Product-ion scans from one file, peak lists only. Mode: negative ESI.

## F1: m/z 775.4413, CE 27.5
65.950 : 0.33
71.012 : 0.78
78.958 : 1.00
152.995 : 0.64
171.101 : 0.49
188.069 : 0.35
208.060 : 0.37
281.249 : 0.49
295.264 : 0.50
538.128 : 0.42

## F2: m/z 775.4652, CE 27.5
78.958 : 0.09
79.956 : 0.03
96.959 : 1.00
96.968 : 0.13

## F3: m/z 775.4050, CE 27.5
61.987 : 0.14
70.968 : 0.45
78.958 : 0.37
96.959 : 1.00
152.995 : 0.19
199.858 : 0.18
211.133 : 0.36
227.128 : 0.29
253.092 : 0.30
254.857 : 0.22
291.196 : 0.21
293.214 : 0.26
309.206 : 0.22
319.242 : 0.16

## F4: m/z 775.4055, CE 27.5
59.013 : 0.25
61.987 : 0.33
71.012 : 0.36
72.992 : 0.34
75.007 : 0.25
78.958 : 0.86
88.987 : 0.34
96.959 : 0.38
152.995 : 0.40
209.117 : 0.72
211.134 : 1.00
249.060 : 0.75
249.149 : 0.26
253.095 : 0.30
291.196 : 0.41
293.211 : 0.38
309.206 : 0.35
445.197 : 0.24

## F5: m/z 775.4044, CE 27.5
63.089 : 0.03
64.096 : 0.04
71.013 : 0.06
78.958 : 0.05
80.060 : 0.04
87.866 : 0.03
116.086 : 0.03
195.945 : 0.04
209.118 : 0.72
227.128 : 0.21
236.271 : 0.03
253.093 : 0.22
275.203 : 0.05
293.213 : 1.00
294.217 : 0.08
702.130 : 0.04
775.408 : 0.20

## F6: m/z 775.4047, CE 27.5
59.013 : 0.08
61.987 : 0.09
78.958 : 0.41
97.028 : 0.07
152.995 : 0.16
171.102 : 0.19
199.097 : 0.41
201.112 : 0.11
207.102 : 0.34
225.113 : 0.34
253.094 : 0.17
277.217 : 1.00
278.220 : 0.10
435.187 : 0.15
443.193 : 0.08
461.203 : 0.13
695.401 : 0.36
721.416 : 0.33

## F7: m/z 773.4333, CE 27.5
59.012 : 0.10
71.013 : 0.07
83.049 : 0.06
111.081 : 0.06
113.023 : 0.05
163.112 : 0.05
171.102 : 0.05
197.118 : 0.34
201.113 : 0.49
209.118 : 1.00
210.121 : 0.07
211.134 : 0.09
227.129 : 0.14
235.081 : 0.05
253.093 : 0.28
291.197 : 0.17
309.207 : 0.57
310.211 : 0.06

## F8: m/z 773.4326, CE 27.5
59.013 : 0.02
71.013 : 0.10
78.958 : 0.03
79.956 : 0.03
96.959 : 1.00
171.102 : 0.06
207.102 : 0.02
253.092 : 0.02
293.212 : 0.09
713.301 : 0.02

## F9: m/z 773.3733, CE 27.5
59.012 : 0.11
71.012 : 0.07
96.959 : 0.25
125.023 : 0.07
171.102 : 0.05
183.138 : 0.07
209.118 : 1.00
227.129 : 0.32
235.082 : 0.05
253.093 : 0.12
327.217 : 0.16
445.208 : 0.09
524.075 : 0.05
539.095 : 0.09
554.122 : 0.08
569.146 : 0.54
570.148 : 0.10
773.367 : 0.15

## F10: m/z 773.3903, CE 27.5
59.012 : 0.10
61.987 : 0.09
71.013 : 0.21
78.958 : 0.63
85.028 : 0.09
96.959 : 0.35
152.995 : 0.22
169.122 : 0.25
171.102 : 0.12
197.118 : 0.09
207.102 : 0.09
209.118 : 0.73
213.113 : 0.11
227.129 : 0.16
253.092 : 0.17
291.197 : 1.00
327.218 : 0.09
527.290 : 0.11

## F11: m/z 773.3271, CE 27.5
78.958 : 0.02
79.956 : 0.03
96.959 : 1.00
453.092 : 0.02

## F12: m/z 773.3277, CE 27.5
71.013 : 0.03
78.958 : 0.04
79.956 : 0.03
96.959 : 1.00
171.102 : 0.02

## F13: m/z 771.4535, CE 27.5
59.012 : 0.10
71.012 : 0.25
94.924 : 0.11
94.979 : 0.07
163.112 : 0.08
171.102 : 0.14
197.117 : 0.08
207.101 : 0.10
209.118 : 1.00
211.133 : 0.08
225.113 : 0.09
227.129 : 0.13
235.082 : 0.07
253.093 : 0.23
291.197 : 0.09
293.212 : 0.58
309.207 : 0.09
327.218 : 0.08

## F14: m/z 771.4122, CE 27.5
59.012 : 0.38
71.013 : 1.00
72.992 : 0.29
75.007 : 0.29
78.958 : 0.49
85.028 : 0.48
87.008 : 0.22
99.008 : 0.30
113.023 : 0.43
171.102 : 0.67
197.118 : 0.27
207.102 : 0.31
225.113 : 0.27
277.218 : 0.63
293.212 : 0.39
709.381 : 0.31
735.397 : 0.61
753.409 : 0.32

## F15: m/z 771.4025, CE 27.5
59.013 : 0.51
71.013 : 0.39
73.028 : 0.07
83.013 : 0.06
85.028 : 0.23
87.008 : 0.06
89.023 : 0.14
101.023 : 0.21
113.023 : 0.21
125.023 : 0.13
361.297 : 0.09
505.339 : 0.06
523.347 : 0.09
667.392 : 1.00
668.394 : 0.18
685.401 : 0.47
686.404 : 0.07
727.413 : 0.21

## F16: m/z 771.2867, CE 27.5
59.013 : 0.37
71.013 : 0.18
73.028 : 0.18
101.023 : 0.21
113.023 : 0.10
136.016 : 0.65
137.024 : 0.09
151.003 : 0.13
151.039 : 0.70
166.026 : 0.36
181.050 : 0.47
357.097 : 0.17
357.136 : 0.14
369.134 : 0.10
372.121 : 0.11
387.145 : 1.00
388.148 : 0.08
711.266 : 0.08

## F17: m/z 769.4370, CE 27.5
59.012 : 0.20
71.013 : 0.28
72.992 : 0.08
75.007 : 0.19
78.958 : 0.08
85.028 : 0.22
87.007 : 0.08
99.007 : 0.12
113.023 : 0.29
171.101 : 0.09
209.118 : 1.00
227.128 : 0.11
253.093 : 0.07
277.217 : 0.69
309.207 : 0.12
737.412 : 0.96
738.416 : 0.19
769.437 : 0.47

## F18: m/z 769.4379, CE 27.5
59.012 : 0.19
71.012 : 0.28
72.992 : 0.08
75.007 : 0.26
83.049 : 0.07
85.028 : 0.26
87.007 : 0.09
95.013 : 0.06
99.007 : 0.14
113.023 : 0.28
171.102 : 0.07
175.024 : 0.06
209.118 : 0.55
227.128 : 0.05
277.217 : 0.77
737.412 : 1.00
738.415 : 0.21
769.437 : 0.62

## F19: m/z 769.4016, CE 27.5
59.013 : 0.09
69.033 : 0.05
71.013 : 0.13
75.007 : 0.04
85.028 : 0.05
99.007 : 0.04
101.023 : 0.04
111.080 : 0.06
113.023 : 0.08
161.096 : 0.04
171.102 : 0.09
179.107 : 0.08
197.118 : 0.83
209.118 : 0.17
225.113 : 0.05
253.093 : 0.05
309.207 : 0.06
769.402 : 1.00

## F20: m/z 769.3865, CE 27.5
57.033 : 0.06
59.013 : 0.29
71.013 : 0.22
72.992 : 0.07
73.028 : 0.03
75.007 : 0.26
83.013 : 0.03
85.028 : 0.26
87.007 : 0.08
95.012 : 0.05
99.008 : 0.07
101.023 : 0.05
113.023 : 0.24
115.003 : 0.03
125.024 : 0.07
169.014 : 0.03
725.397 : 1.00
726.399 : 0.13

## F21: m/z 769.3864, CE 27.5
57.033 : 0.06
59.013 : 0.31
70.011 : 0.05
71.013 : 0.23
72.992 : 0.06
73.028 : 0.04
75.008 : 0.24
83.013 : 0.03
85.028 : 0.27
87.008 : 0.08
95.013 : 0.03
99.008 : 0.07
101.023 : 0.04
113.023 : 0.24
125.023 : 0.11
169.014 : 0.04
725.396 : 1.00
726.401 : 0.15

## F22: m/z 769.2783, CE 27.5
57.033 : 0.07
59.013 : 0.48
71.012 : 0.27
72.992 : 0.08
75.007 : 0.18
85.028 : 0.32
87.008 : 0.08
89.023 : 0.06
95.013 : 0.07
99.008 : 0.12
113.023 : 0.35
125.023 : 0.14
207.138 : 0.07
209.118 : 0.06
249.061 : 0.16
267.072 : 0.19
593.245 : 0.06
769.276 : 1.00

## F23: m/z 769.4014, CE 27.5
59.013 : 0.13
69.033 : 0.06
71.013 : 0.17
85.028 : 0.09
101.023 : 0.06
111.080 : 0.07
113.023 : 0.09
171.102 : 0.14
179.107 : 0.09
197.118 : 0.88
209.118 : 0.46
225.112 : 0.09
227.129 : 0.08
253.092 : 0.11
289.181 : 0.15
300.028 : 0.07
309.208 : 0.08
769.401 : 1.00

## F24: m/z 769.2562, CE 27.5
59.013 : 0.45
71.013 : 0.03
81.033 : 0.03
111.044 : 0.03
125.023 : 0.05
148.052 : 0.46
151.076 : 0.27
163.076 : 0.50
164.079 : 0.02
195.066 : 1.00
196.069 : 0.04
203.055 : 0.02
209.082 : 0.03
219.066 : 0.31
237.077 : 0.09
249.077 : 0.04
357.119 : 0.40
358.122 : 0.03

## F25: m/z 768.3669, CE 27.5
61.987 : 1.00

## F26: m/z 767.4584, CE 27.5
59.013 : 0.14
80.964 : 0.04
101.023 : 0.02
183.139 : 0.05
211.133 : 1.00
212.137 : 0.05
253.093 : 0.05
277.217 : 0.49
278.221 : 0.04
447.224 : 0.05

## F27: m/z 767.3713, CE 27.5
57.033 : 0.07
59.013 : 0.37
71.012 : 0.25
72.992 : 0.06
75.007 : 0.30
83.013 : 0.04
85.028 : 0.33
87.008 : 0.10
88.987 : 0.05
89.023 : 0.04
96.959 : 0.05
99.008 : 0.09
101.023 : 0.06
113.023 : 0.27
115.003 : 0.04
125.023 : 0.06
723.381 : 1.00
724.384 : 0.18

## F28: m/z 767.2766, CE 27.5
59.013 : 0.19
71.013 : 0.21
75.008 : 0.17
83.013 : 0.08
85.028 : 0.24
87.007 : 0.08
99.007 : 0.07
101.023 : 0.07
113.023 : 0.18
125.023 : 0.14
133.029 : 0.11
151.003 : 0.19
178.998 : 0.07
285.041 : 0.86
286.044 : 0.08
301.035 : 0.36
481.229 : 1.00
482.231 : 0.07

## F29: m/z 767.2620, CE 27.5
57.033 : 0.09
59.013 : 0.46
71.013 : 0.27
72.992 : 0.10
75.008 : 0.24
85.028 : 0.31
87.008 : 0.12
89.023 : 0.06
95.013 : 0.07
99.007 : 0.15
113.023 : 0.41
187.112 : 0.05
249.062 : 0.21
267.072 : 0.28
499.183 : 0.06
591.233 : 0.08
749.246 : 0.09
767.262 : 1.00

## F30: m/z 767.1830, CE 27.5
59.013 : 0.08
71.013 : 0.04
75.008 : 0.05
81.033 : 0.05
85.028 : 0.04
111.044 : 0.05
113.023 : 0.04
125.023 : 0.15
151.076 : 0.38
195.066 : 1.00
196.069 : 0.05
217.050 : 0.04
227.034 : 0.13
243.029 : 0.04
571.107 : 0.05
611.140 : 0.09
723.383 : 0.10
767.183 : 0.06

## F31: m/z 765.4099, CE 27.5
71.013 : 0.09
78.985 : 0.06
79.956 : 0.13
80.964 : 0.84
85.028 : 0.04
94.980 : 0.19
101.023 : 0.03
106.980 : 0.03
122.974 : 0.02
125.023 : 0.03
134.975 : 0.05
148.990 : 0.04
152.985 : 0.06
164.985 : 0.13
206.997 : 0.02
225.007 : 0.24
509.170 : 0.03
765.410 : 1.00

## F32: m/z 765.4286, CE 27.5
59.013 : 0.08
61.987 : 0.02
88.987 : 0.02
183.138 : 0.07
211.133 : 1.00
212.137 : 0.05
253.093 : 0.03
447.224 : 0.10
623.340 : 0.03
641.355 : 0.03

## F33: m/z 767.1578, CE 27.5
59.013 : 0.11
63.967 : 0.08
71.013 : 0.09
151.003 : 0.34
178.998 : 0.16
183.831 : 0.08
301.036 : 1.00
477.067 : 0.66
679.202 : 0.10
757.217 : 0.10

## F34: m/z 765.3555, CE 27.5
57.033 : 0.08
59.013 : 0.33
71.013 : 0.23
72.992 : 0.08
73.028 : 0.03
75.008 : 0.26
85.028 : 0.33
87.007 : 0.09
89.023 : 0.04
95.013 : 0.04
96.959 : 0.11
99.008 : 0.10
101.023 : 0.06
113.023 : 0.28
115.003 : 0.04
125.024 : 0.09
721.366 : 1.00
722.368 : 0.17

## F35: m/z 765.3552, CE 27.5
59.013 : 0.59
60.992 : 0.12
61.987 : 0.12
71.013 : 0.42
85.028 : 0.18
87.008 : 0.12
88.987 : 0.56
89.023 : 0.35
101.023 : 0.33
113.023 : 0.16
125.024 : 0.21
209.118 : 0.40
235.081 : 0.13
245.191 : 0.20
289.181 : 0.97
307.192 : 1.00
397.134 : 0.51
415.145 : 0.45

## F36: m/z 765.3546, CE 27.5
60.992 : 0.17
87.008 : 0.02
88.003 : 0.03
88.987 : 1.00
89.023 : 0.16

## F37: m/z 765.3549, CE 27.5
60.992 : 0.19
88.003 : 0.03
88.987 : 1.00
89.023 : 0.12

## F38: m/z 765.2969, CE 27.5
59.013 : 0.07
70.077 : 0.06
78.958 : 0.02
96.959 : 0.02
113.023 : 0.02
117.034 : 0.05
125.023 : 0.03
134.036 : 0.75
135.039 : 0.03
149.060 : 0.07
160.016 : 0.06
175.039 : 0.10
178.026 : 0.03
193.050 : 1.00
194.054 : 0.04
485.241 : 0.02

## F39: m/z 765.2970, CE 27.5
59.013 : 0.06
71.013 : 0.02
78.958 : 0.02
117.034 : 0.05
134.036 : 0.71
135.040 : 0.02
137.023 : 0.03
149.060 : 0.05
160.016 : 0.06
171.101 : 0.03
175.039 : 0.08
178.026 : 0.02
193.050 : 1.00
194.054 : 0.04
211.133 : 0.03
327.217 : 0.20
485.239 : 0.04
721.307 : 0.02

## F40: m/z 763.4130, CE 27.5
59.013 : 0.34
71.013 : 0.37
78.958 : 0.08
87.008 : 0.08
89.023 : 0.23
97.029 : 0.06
101.023 : 0.26
113.023 : 0.14
119.034 : 0.07
125.024 : 0.17
143.034 : 0.05
152.995 : 0.06
179.056 : 0.06
235.082 : 0.15
305.249 : 0.75
306.250 : 0.06
397.135 : 1.00
415.145 : 0.34

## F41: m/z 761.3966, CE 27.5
59.012 : 0.10
61.987 : 0.05
71.013 : 0.05
83.049 : 0.05
87.008 : 0.05
88.987 : 0.07
101.023 : 0.04
125.023 : 0.07
171.102 : 0.06
195.139 : 0.07
205.122 : 0.08
209.118 : 1.00
209.138 : 0.05
223.134 : 0.81
227.128 : 0.13
235.082 : 0.09
253.093 : 0.08
459.224 : 0.12

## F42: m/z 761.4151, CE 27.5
71.013 : 0.10
78.985 : 0.09
79.956 : 0.17
80.964 : 1.00
85.028 : 0.04
87.007 : 0.04
94.980 : 0.24
101.023 : 0.04
106.979 : 0.04
122.975 : 0.05
125.023 : 0.04
134.975 : 0.07
148.991 : 0.09
152.986 : 0.07
164.986 : 0.17
206.996 : 0.03
225.007 : 0.25
761.414 : 0.94

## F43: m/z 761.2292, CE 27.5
57.033 : 0.04
107.013 : 0.04
123.007 : 0.03
125.023 : 0.28
137.023 : 0.05
139.039 : 0.03
151.003 : 0.13
153.019 : 0.09
165.018 : 0.07
169.014 : 0.05
175.003 : 0.15
178.997 : 0.11
191.034 : 0.06
193.013 : 1.00
194.017 : 0.05
215.034 : 0.07
301.036 : 0.21
319.046 : 0.15

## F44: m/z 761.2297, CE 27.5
59.013 : 0.34
71.013 : 0.03
72.992 : 0.04
107.013 : 0.04
113.024 : 0.04
119.049 : 0.07
123.008 : 0.06
125.024 : 0.29
147.044 : 0.72
151.002 : 0.05
165.055 : 0.65
168.006 : 0.03
169.013 : 0.37
180.078 : 0.09
207.066 : 0.38
313.057 : 0.08
509.166 : 1.00
510.168 : 0.12

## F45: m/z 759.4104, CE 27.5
71.012 : 0.20
78.958 : 0.36
152.995 : 0.27
183.890 : 0.14
209.118 : 1.00
227.129 : 0.23
277.218 : 0.43
314.752 : 0.14
338.218 : 0.14
515.554 : 0.17
759.415 : 0.20

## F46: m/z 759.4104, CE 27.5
71.013 : 0.79
78.958 : 0.43
91.052 : 0.16
171.102 : 0.44
209.118 : 0.50
225.113 : 0.18
227.127 : 0.65
277.217 : 1.00
279.233 : 0.70
454.239 : 0.17
463.219 : 0.21
601.878 : 0.17
667.017 : 0.16
671.874 : 0.16
692.865 : 0.16
723.439 : 0.25
741.438 : 0.20
759.417 : 0.45

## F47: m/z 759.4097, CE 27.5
59.013 : 0.16
61.987 : 0.21
78.958 : 1.00
95.010 : 0.11
99.865 : 0.12
152.995 : 0.42
168.143 : 0.13
211.134 : 0.57
293.214 : 0.59
447.216 : 0.16

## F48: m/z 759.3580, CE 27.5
59.013 : 0.22
71.012 : 0.20
85.028 : 0.16
113.023 : 0.22
125.023 : 0.21
201.113 : 0.15
209.081 : 0.09
209.118 : 1.00
225.150 : 0.16
227.129 : 0.20
253.092 : 0.10
269.045 : 0.09
285.040 : 0.09
297.040 : 0.36
445.208 : 0.13
583.125 : 0.42
584.127 : 0.11
759.352 : 0.25

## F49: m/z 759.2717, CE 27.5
71.013 : 0.04
99.007 : 0.06
123.008 : 0.06
125.023 : 0.05
139.003 : 0.08
140.011 : 0.06
141.018 : 1.00
165.091 : 0.07
168.005 : 0.06
179.071 : 0.05
209.081 : 0.34
224.069 : 0.20
225.076 : 0.39
285.062 : 0.04
303.072 : 0.49
371.135 : 0.04
387.130 : 0.45
388.133 : 0.05

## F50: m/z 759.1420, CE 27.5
59.012 : 0.27
85.028 : 0.12
125.023 : 0.47
137.023 : 0.12
151.003 : 0.34
161.023 : 0.11
169.014 : 0.15
178.998 : 0.35
351.052 : 0.14
379.046 : 0.27
431.079 : 0.12
448.079 : 0.14
449.088 : 0.86
493.077 : 0.35
553.100 : 0.28
611.141 : 1.00
612.143 : 0.17
655.127 : 0.19

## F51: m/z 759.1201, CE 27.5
111.007 : 0.27
123.008 : 0.24
125.023 : 1.00
137.023 : 0.39
139.003 : 0.30
149.023 : 0.24
163.003 : 0.43
166.998 : 0.28
169.013 : 0.32
175.003 : 0.27
177.018 : 0.45
185.009 : 0.23
289.072 : 0.36
301.035 : 0.78
317.030 : 0.46
455.061 : 0.24
589.099 : 0.38
607.111 : 0.34

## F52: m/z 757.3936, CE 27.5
59.013 : 0.13
71.012 : 0.26
75.008 : 1.00
78.958 : 0.88
89.023 : 0.10
152.995 : 0.40
171.101 : 0.13
201.113 : 0.10
207.104 : 0.10
208.105 : 0.10
209.119 : 0.18
225.112 : 0.25
277.218 : 0.17
293.213 : 0.26
293.247 : 0.14
294.216 : 0.11
295.225 : 0.15
397.136 : 0.10

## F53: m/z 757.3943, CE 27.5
71.013 : 0.14
78.958 : 1.00
96.905 : 0.11
96.969 : 0.17
98.067 : 0.11
152.995 : 0.56
207.103 : 0.11
209.118 : 0.27
225.113 : 0.33
277.217 : 0.26
291.196 : 0.15
293.212 : 0.30
293.250 : 0.28
295.227 : 0.13
445.200 : 0.16
708.340 : 0.11
721.415 : 0.19

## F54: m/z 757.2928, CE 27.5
81.033 : 0.04
111.008 : 0.04
123.081 : 0.04
125.023 : 0.07
125.060 : 0.08
165.091 : 0.32
195.066 : 0.27
209.081 : 1.00
210.085 : 0.05
223.061 : 0.40
223.095 : 0.08
233.081 : 0.26
237.077 : 0.05
251.092 : 0.11
371.135 : 0.46
372.139 : 0.03
385.114 : 0.33
386.118 : 0.04

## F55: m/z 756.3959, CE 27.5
59.013 : 0.35
71.013 : 0.39
101.023 : 0.28
119.049 : 0.40
171.102 : 0.36
183.138 : 1.00
184.142 : 0.32
197.118 : 0.46
209.118 : 0.49
227.128 : 0.30
230.155 : 0.85
253.093 : 0.29
293.212 : 0.37
309.207 : 0.35
382.239 : 0.47
400.251 : 0.28
520.308 : 0.53
538.315 : 0.34

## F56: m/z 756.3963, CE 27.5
59.013 : 0.12
71.012 : 0.16
88.987 : 0.25
89.023 : 0.09
113.023 : 0.09
119.049 : 0.29
125.096 : 0.16
171.102 : 0.13
209.118 : 0.11
230.154 : 0.65
338.249 : 0.11
356.260 : 0.16
382.239 : 0.28
400.249 : 0.15
418.259 : 0.08
520.307 : 0.40
538.317 : 0.20
756.397 : 1.00

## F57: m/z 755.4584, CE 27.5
59.013 : 0.04
71.013 : 0.05
78.958 : 0.10
83.049 : 0.04
89.023 : 0.03
101.023 : 0.03
152.995 : 0.05
163.112 : 0.03
209.118 : 1.00
210.121 : 0.05
225.112 : 0.02
227.128 : 0.12
235.082 : 0.02
253.092 : 0.10
259.155 : 0.02
277.217 : 0.56
278.220 : 0.05
293.212 : 0.05

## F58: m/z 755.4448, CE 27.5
59.013 : 0.28
71.012 : 0.31
73.028 : 0.08
78.958 : 0.10
85.028 : 0.10
89.023 : 0.22
101.023 : 0.22
113.023 : 0.11
125.023 : 0.10
209.117 : 0.08
235.082 : 0.16
293.212 : 0.18
295.228 : 0.08
297.280 : 0.74
298.283 : 0.08
397.135 : 1.00
415.146 : 0.29
755.436 : 0.14

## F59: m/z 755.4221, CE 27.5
59.012 : 0.04
71.013 : 0.04
83.049 : 0.05
89.023 : 0.02
101.023 : 0.04
111.080 : 0.05
163.112 : 0.04
165.128 : 0.03
197.118 : 0.23
209.118 : 1.00
210.121 : 0.05
211.133 : 0.04
227.128 : 0.11
235.082 : 0.03
253.093 : 0.13
291.197 : 0.12
309.207 : 0.33
310.211 : 0.03

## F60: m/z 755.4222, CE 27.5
59.013 : 0.04
71.013 : 0.03
83.049 : 0.04
89.023 : 0.02
101.023 : 0.03
111.080 : 0.04
163.112 : 0.04
165.128 : 0.02
171.102 : 0.02
197.118 : 0.25
209.118 : 1.00
210.121 : 0.05
211.133 : 0.04
227.128 : 0.13
253.093 : 0.14
291.197 : 0.16
309.207 : 0.39
310.211 : 0.03

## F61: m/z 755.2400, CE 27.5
59.013 : 0.88
71.012 : 0.19
89.023 : 0.10
101.023 : 0.15
113.023 : 0.13
125.023 : 0.39
151.003 : 0.13
153.019 : 0.13
165.018 : 0.09
175.003 : 0.23
178.998 : 0.11
187.134 : 0.10
193.014 : 1.00
301.035 : 0.17
319.046 : 0.11
331.176 : 0.32
349.186 : 0.22
391.197 : 0.38

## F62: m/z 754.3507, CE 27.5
61.987 : 1.00
209.118 : 0.04

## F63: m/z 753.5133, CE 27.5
59.013 : 0.02
72.992 : 0.05
75.007 : 1.00
81.033 : 0.02
83.049 : 0.06
125.024 : 0.04
225.160 : 0.03
675.479 : 0.04
677.497 : 0.05
693.491 : 0.36
694.494 : 0.05

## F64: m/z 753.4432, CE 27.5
59.013 : 0.13
71.012 : 0.02
169.123 : 0.05
197.118 : 1.00
198.121 : 0.04
253.092 : 0.05
277.217 : 0.47
278.223 : 0.04
433.208 : 0.05

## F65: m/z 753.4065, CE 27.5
59.013 : 0.07
71.013 : 0.06
75.008 : 0.08
83.049 : 0.06
101.023 : 0.05
163.112 : 0.09
197.118 : 0.06
207.102 : 0.06
209.118 : 1.00
210.121 : 0.06
225.113 : 0.06
227.128 : 0.13
245.191 : 0.07
253.093 : 0.12
289.181 : 0.30
307.192 : 0.27
309.207 : 0.05
753.406 : 0.12

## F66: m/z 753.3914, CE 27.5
57.033 : 0.05
59.013 : 0.24
61.987 : 0.11
71.013 : 0.18
72.992 : 0.05
73.028 : 0.03
75.007 : 0.23
83.012 : 0.03
85.028 : 0.22
87.008 : 0.06
95.013 : 0.04
99.008 : 0.07
101.023 : 0.05
113.023 : 0.21
209.118 : 0.16
289.181 : 0.08
709.402 : 1.00
710.406 : 0.14

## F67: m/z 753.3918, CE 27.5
57.033 : 0.06
59.013 : 0.29
61.987 : 0.08
71.013 : 0.24
72.992 : 0.04
75.007 : 0.26
83.012 : 0.03
85.028 : 0.26
87.008 : 0.08
95.013 : 0.03
96.959 : 0.05
99.008 : 0.09
101.023 : 0.05
113.023 : 0.23
125.023 : 0.04
209.118 : 0.08
709.401 : 1.00
710.404 : 0.15

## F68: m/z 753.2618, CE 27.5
59.013 : 0.78
71.013 : 0.12
122.037 : 0.05
125.023 : 0.09
149.024 : 0.08
150.031 : 0.23
151.003 : 0.10
165.055 : 0.22
165.091 : 0.19
178.998 : 0.09
195.066 : 0.11
203.055 : 0.11
209.081 : 1.00
210.085 : 0.05
341.051 : 0.08
361.167 : 0.04
371.134 : 0.10
509.218 : 0.07

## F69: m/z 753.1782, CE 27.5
74.023 : 0.03
125.023 : 0.03
137.023 : 0.03
151.003 : 0.06
178.998 : 0.05
203.083 : 0.03
214.027 : 0.04
242.022 : 0.03
245.093 : 0.12
259.025 : 0.04
270.016 : 0.03
271.025 : 0.24
287.020 : 0.15
316.022 : 0.71
317.029 : 0.15
463.088 : 1.00
464.092 : 0.09

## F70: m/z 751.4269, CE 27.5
59.012 : 0.07
71.013 : 0.05
101.023 : 0.05
111.080 : 0.06
179.144 : 0.04
195.138 : 0.11
197.118 : 0.28
205.123 : 0.10
211.133 : 0.04
221.118 : 0.04
223.133 : 1.00
224.137 : 0.07
235.082 : 0.07
253.092 : 0.15
291.197 : 0.10
309.207 : 0.38
310.210 : 0.04
459.223 : 0.10

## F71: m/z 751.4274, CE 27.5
59.013 : 0.07
71.013 : 0.05
101.023 : 0.04
111.080 : 0.08
167.107 : 0.04
179.143 : 0.04
195.139 : 0.11
197.118 : 0.41
205.123 : 0.10
211.133 : 0.06
223.134 : 1.00
224.137 : 0.06
235.082 : 0.05
253.093 : 0.15
291.197 : 0.17
309.207 : 0.50
310.211 : 0.04
459.224 : 0.09

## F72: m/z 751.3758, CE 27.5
59.013 : 0.33
61.987 : 0.79
71.012 : 0.25
71.077 : 0.08
75.007 : 0.12
85.028 : 0.16
89.023 : 0.13
96.959 : 0.06
101.023 : 0.15
113.023 : 0.12
125.023 : 0.13
209.117 : 0.30
211.134 : 0.07
293.212 : 1.00
294.216 : 0.07
397.135 : 0.32
415.146 : 0.27
707.386 : 0.31

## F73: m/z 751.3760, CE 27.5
59.013 : 0.14
61.987 : 0.06
71.012 : 0.16
75.007 : 0.18
83.049 : 0.08
85.028 : 0.19
87.007 : 0.07
99.008 : 0.11
113.023 : 0.19
163.112 : 0.06
209.118 : 1.00
210.121 : 0.06
227.129 : 0.07
687.323 : 0.35
688.326 : 0.06
719.349 : 0.51
720.351 : 0.07
751.377 : 0.32

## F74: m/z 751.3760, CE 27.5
59.013 : 0.29
61.987 : 1.00
71.012 : 0.23
75.007 : 0.14
85.028 : 0.09
89.023 : 0.12
96.959 : 0.10
101.023 : 0.12
113.024 : 0.14
125.023 : 0.16
195.139 : 0.07
209.118 : 0.22
223.133 : 0.07
293.212 : 0.98
294.214 : 0.08
397.135 : 0.27
415.145 : 0.30
707.386 : 0.21

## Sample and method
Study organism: Indigofera bungeana
MS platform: Q Exactive
Dataset: Reference metabolome of Indigofera bungeana, several tissues, redundant spectra removed
